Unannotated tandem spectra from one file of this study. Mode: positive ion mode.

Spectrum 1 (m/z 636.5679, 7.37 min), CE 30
mz_values <- c(59.061)
intensity_values <- c(1000)

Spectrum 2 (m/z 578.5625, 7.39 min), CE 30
mz_values <- c(59.061)
intensity_values <- c(1000)

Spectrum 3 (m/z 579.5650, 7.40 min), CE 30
mz_values <- c(59.061, 60.064, 282.279, 520.507)
intensity_values <- c(1000, 70, 45, 35)

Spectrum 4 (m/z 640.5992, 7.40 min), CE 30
mz_values <- c(59.061)
intensity_values <- c(1000)

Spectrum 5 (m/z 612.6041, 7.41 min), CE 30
mz_values <- c(59.061)
intensity_values <- c(1000)

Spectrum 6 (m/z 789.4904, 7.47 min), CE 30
mz_values <- c(59.061)
intensity_values <- c(1000)

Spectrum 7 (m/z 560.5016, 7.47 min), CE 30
mz_values <- c(560.501, 474.298, 363.170, 61.020, 82.924, 75.046, 98.138, 67.055, 57.004)
intensity_values <- c(1000, 27, 26, 25, 23, 23, 21, 21, 21)

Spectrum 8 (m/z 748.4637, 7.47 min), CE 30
mz_values <- c(119.086, 731.437, 133.065, 91.055, 199.045, 695.365, 95.050, 595.346, 69.034)
intensity_values <- c(1000, 119, 46, 41, 41, 38, 36, 33, 31)

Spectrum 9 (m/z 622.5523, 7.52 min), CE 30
mz_values <- c(59.061, 209.207, 178.826)
intensity_values <- c(1000, 45, 32)

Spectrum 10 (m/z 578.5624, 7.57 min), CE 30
mz_values <- c(59.061)
intensity_values <- c(1000)

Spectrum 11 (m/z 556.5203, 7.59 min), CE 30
mz_values <- c(59.061, 133.085, 75.978, 281.061, 437.940, 89.060, 112.114, 86.923, 131.062, 328.004)
intensity_values <- c(1000, 68, 68, 67, 61, 60, 59, 59, 57, 56)

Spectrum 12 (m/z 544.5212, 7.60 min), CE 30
mz_values <- c(59.061, 209.205, 133.017, 468.345, 416.880, 66.933, 471.457, 203.923, 468.383)
intensity_values <- c(1000, 94, 58, 58, 58, 54, 49, 48, 48)

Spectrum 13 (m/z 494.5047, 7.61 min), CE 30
mz_values <- c(59.061, 209.209, 209.198, 57.960, 252.910, 181.212, 252.727)
intensity_values <- c(1000, 80, 69, 44, 40, 38, 37)

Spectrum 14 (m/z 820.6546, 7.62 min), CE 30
mz_values <- c(184.073, 762.600, 86.097, 125.000, 60.081, 767.370, 679.559)
intensity_values <- c(1000, 231, 159, 84, 46, 39, 34)

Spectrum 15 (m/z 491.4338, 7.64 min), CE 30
mz_values <- c(59.061, 362.938, 296.937, 415.368, 340.979, 353.430, 405.001, 227.974, 59.031, 64.922)
intensity_values <- c(1000, 405, 387, 353, 340, 334, 329, 303, 299, 280)

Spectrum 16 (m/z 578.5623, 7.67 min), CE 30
mz_values <- c(59.061)
intensity_values <- c(1000)

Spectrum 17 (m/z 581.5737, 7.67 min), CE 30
mz_values <- c(282.279, 537.536, 281.295, 59.061, 299.305, 571.755, 346.933, 397.873, 143.149, 516.208, 114.845, 73.027)
intensity_values <- c(1000, 510, 238, 219, 94, 61, 53, 53, 52, 51, 50, 50)

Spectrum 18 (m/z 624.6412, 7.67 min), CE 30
mz_values <- c(282.279, 537.536, 281.295, 299.306, 88.113, 59.061, 88.088, 209.206)
intensity_values <- c(1000, 787, 261, 207, 176, 134, 42, 37)

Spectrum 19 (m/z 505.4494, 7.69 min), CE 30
mz_values <- c(59.061)
intensity_values <- c(1000)

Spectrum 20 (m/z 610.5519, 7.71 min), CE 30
mz_values <- c(59.061)
intensity_values <- c(1000)

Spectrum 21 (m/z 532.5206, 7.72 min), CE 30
mz_values <- c(59.061, 415.407, 142.963, 69.070)
intensity_values <- c(1000, 80, 75, 65)

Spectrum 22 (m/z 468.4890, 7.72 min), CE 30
mz_values <- c(89.060, 283.174, 209.209, 133.086, 424.450, 209.200, 117.837, 98.070, 201.202, 67.945, 202.848, 68.970, 95.929, 59.910)
intensity_values <- c(1000, 827, 440, 421, 358, 338, 319, 290, 285, 275, 264, 260, 257, 251)

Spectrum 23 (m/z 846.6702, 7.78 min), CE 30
mz_values <- c(184.073, 788.616, 86.097, 125.000, 60.081)
intensity_values <- c(1000, 267, 152, 85, 36)

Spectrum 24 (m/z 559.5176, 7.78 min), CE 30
mz_values <- c(59.061, 500.482, 559.517, 60.064, 60.081)
intensity_values <- c(1000, 121, 94, 61, 33)

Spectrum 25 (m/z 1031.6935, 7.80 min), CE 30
mz_values <- c(1031.693, 189.215, 222.761, 309.922, 276.092, 617.399, 219.084, 1021.564, 153.150, 811.732, 148.183, 145.117)
intensity_values <- c(1000, 755, 667, 640, 631, 597, 585, 583, 564, 549, 548, 459)

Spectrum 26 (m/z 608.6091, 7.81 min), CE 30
mz_values <- c(59.061)
intensity_values <- c(1000)

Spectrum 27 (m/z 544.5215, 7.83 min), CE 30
mz_values <- c(488.410, 500.484, 59.061, 209.200, 127.013, 319.804, 54.911, 530.742, 470.739, 162.970, 512.284, 100.125)
intensity_values <- c(1000, 599, 556, 506, 380, 365, 355, 348, 341, 333, 319, 310)

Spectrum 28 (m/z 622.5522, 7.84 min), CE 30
mz_values <- c(59.061, 209.203, 169.170, 81.933, 582.385, 154.995, 356.781, 453.300)
intensity_values <- c(1000, 654, 416, 357, 353, 331, 329, 300)

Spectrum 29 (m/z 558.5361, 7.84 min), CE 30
mz_values <- c(59.061)
intensity_values <- c(1000)

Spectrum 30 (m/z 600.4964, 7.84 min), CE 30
mz_values <- c(318.240, 600.497)
intensity_values <- c(1000, 523)

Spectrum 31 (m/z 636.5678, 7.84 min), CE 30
mz_values <- c(59.061)
intensity_values <- c(1000)

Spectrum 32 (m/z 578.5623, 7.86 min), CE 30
mz_values <- c(59.061)
intensity_values <- c(1000)

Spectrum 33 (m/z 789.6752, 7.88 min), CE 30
mz_values <- c(184.073, 86.097, 185.077, 125.000, 60.081)
intensity_values <- c(1000, 162, 155, 83, 43)

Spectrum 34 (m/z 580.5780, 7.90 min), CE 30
mz_values <- c(59.061)
intensity_values <- c(1000)

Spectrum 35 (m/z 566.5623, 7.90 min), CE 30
mz_values <- c(504.514, 522.525, 284.295, 209.203, 266.283, 283.283, 103.036, 407.229, 229.906, 94.097, 364.038, 58.889, 181.179)
intensity_values <- c(1000, 878, 677, 650, 412, 373, 348, 312, 302, 298, 282, 278, 275)

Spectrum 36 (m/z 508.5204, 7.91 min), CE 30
mz_values <- c(59.061)
intensity_values <- c(1000)

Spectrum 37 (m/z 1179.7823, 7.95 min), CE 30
mz_values <- c(1179.773, 1149.919, 916.551, 501.370, 1069.758, 514.394, 546.812, 149.005, 220.259, 192.878)
intensity_values <- c(1000, 739, 718, 709, 696, 670, 660, 642, 614, 591)

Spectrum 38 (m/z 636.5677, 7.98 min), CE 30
mz_values <- c(59.061)
intensity_values <- c(1000)

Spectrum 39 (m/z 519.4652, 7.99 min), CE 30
mz_values <- c(59.061, 281.295, 220.958, 163.014, 56.953, 94.991, 57.040)
intensity_values <- c(1000, 78, 75, 74, 71, 70, 58)

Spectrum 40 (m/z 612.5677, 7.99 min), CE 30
mz_values <- c(59.061, 303.489)
intensity_values <- c(1000, 32)

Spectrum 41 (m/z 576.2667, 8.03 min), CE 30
mz_values <- c(535.239, 519.208, 331.051, 503.177, 59.061, 209.206)
intensity_values <- c(1000, 215, 93, 60, 56, 38)

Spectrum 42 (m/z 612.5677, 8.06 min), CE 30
mz_values <- c(59.061)
intensity_values <- c(1000)

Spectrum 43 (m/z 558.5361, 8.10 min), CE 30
mz_values <- c(59.061, 209.204, 395.105, 80.936)
intensity_values <- c(1000, 138, 68, 63)

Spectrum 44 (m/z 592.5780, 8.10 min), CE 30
mz_values <- c(59.061)
intensity_values <- c(1000)

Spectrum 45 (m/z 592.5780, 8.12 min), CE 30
mz_values <- c(59.061)
intensity_values <- c(1000)

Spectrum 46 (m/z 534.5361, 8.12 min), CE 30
mz_values <- c(59.061)
intensity_values <- c(1000)

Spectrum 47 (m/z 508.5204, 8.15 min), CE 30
mz_values <- c(59.061, 425.728, 354.016, 193.137, 274.276, 392.840, 97.096)
intensity_values <- c(1000, 162, 155, 147, 144, 135, 132)

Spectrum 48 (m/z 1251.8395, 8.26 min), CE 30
mz_values <- c(1251.841, 259.170, 697.658, 185.198, 457.010, 596.477, 227.991, 114.976, 733.375, 101.005)
intensity_values <- c(1000, 119, 109, 99, 94, 93, 93, 89, 87, 86)

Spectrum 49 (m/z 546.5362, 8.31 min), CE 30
mz_values <- c(493.229, 512.386, 59.061, 489.837, 380.651, 476.313, 151.974, 260.273, 403.100, 67.015, 103.903)
intensity_values <- c(1000, 448, 426, 382, 368, 359, 358, 344, 343, 324, 317)

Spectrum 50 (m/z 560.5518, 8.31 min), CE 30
mz_values <- c(59.061)
intensity_values <- c(1000)

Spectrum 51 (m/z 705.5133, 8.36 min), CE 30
mz_values <- c(59.061, 670.340)
intensity_values <- c(1000, 34)

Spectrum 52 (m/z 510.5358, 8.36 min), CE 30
mz_values <- c(59.061)
intensity_values <- c(1000)

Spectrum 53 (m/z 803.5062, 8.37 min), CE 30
mz_values <- c(59.061, 767.371, 356.703, 120.000)
intensity_values <- c(1000, 34, 32, 31)

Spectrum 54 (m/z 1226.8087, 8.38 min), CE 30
mz_values <- c(259.169, 219.174, 203.107, 1163.775, 1226.808, 1007.587, 163.112, 899.604, 188.083)
intensity_values <- c(1000, 198, 181, 92, 76, 38, 38, 38, 36)

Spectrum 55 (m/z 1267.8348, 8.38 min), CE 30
mz_values <- c(1267.835, 140.868, 508.367, 501.340, 192.922, 393.224, 571.112, 122.060, 268.805, 278.099, 111.003, 291.692)
intensity_values <- c(1000, 59, 31, 28, 28, 27, 27, 26, 25, 24, 24, 24)

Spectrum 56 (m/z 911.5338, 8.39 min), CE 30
mz_values <- c(911.535, 119.086, 87.886, 312.321, 482.106, 90.993)
intensity_values <- c(1000, 63, 43, 40, 40, 40)

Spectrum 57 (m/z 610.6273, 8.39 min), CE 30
mz_values <- c(282.279, 310.310, 565.567, 59.061, 309.327, 281.296, 299.305, 209.204, 327.336, 566.568, 311.313, 260.914, 188.090, 227.212)
intensity_values <- c(1000, 945, 558, 311, 301, 285, 135, 125, 113, 90, 63, 58, 57, 51)

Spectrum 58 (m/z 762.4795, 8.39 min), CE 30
mz_values <- c(119.086, 745.453, 133.065, 184.073, 111.044, 91.055)
intensity_values <- c(1000, 75, 52, 38, 37, 34)

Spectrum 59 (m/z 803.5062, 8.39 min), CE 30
mz_values <- c(59.061, 184.073)
intensity_values <- c(1000, 33)

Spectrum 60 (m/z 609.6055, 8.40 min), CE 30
mz_values <- c(565.568, 59.061, 282.279, 310.310, 281.294, 597.182, 299.305, 294.883, 473.020, 521.487, 262.731, 303.828, 309.091, 172.096, 400.951, 341.680, 224.770, 89.900)
intensity_values <- c(1000, 737, 685, 633, 213, 146, 135, 132, 120, 116, 116, 110, 106, 104, 103, 101, 101, 96)
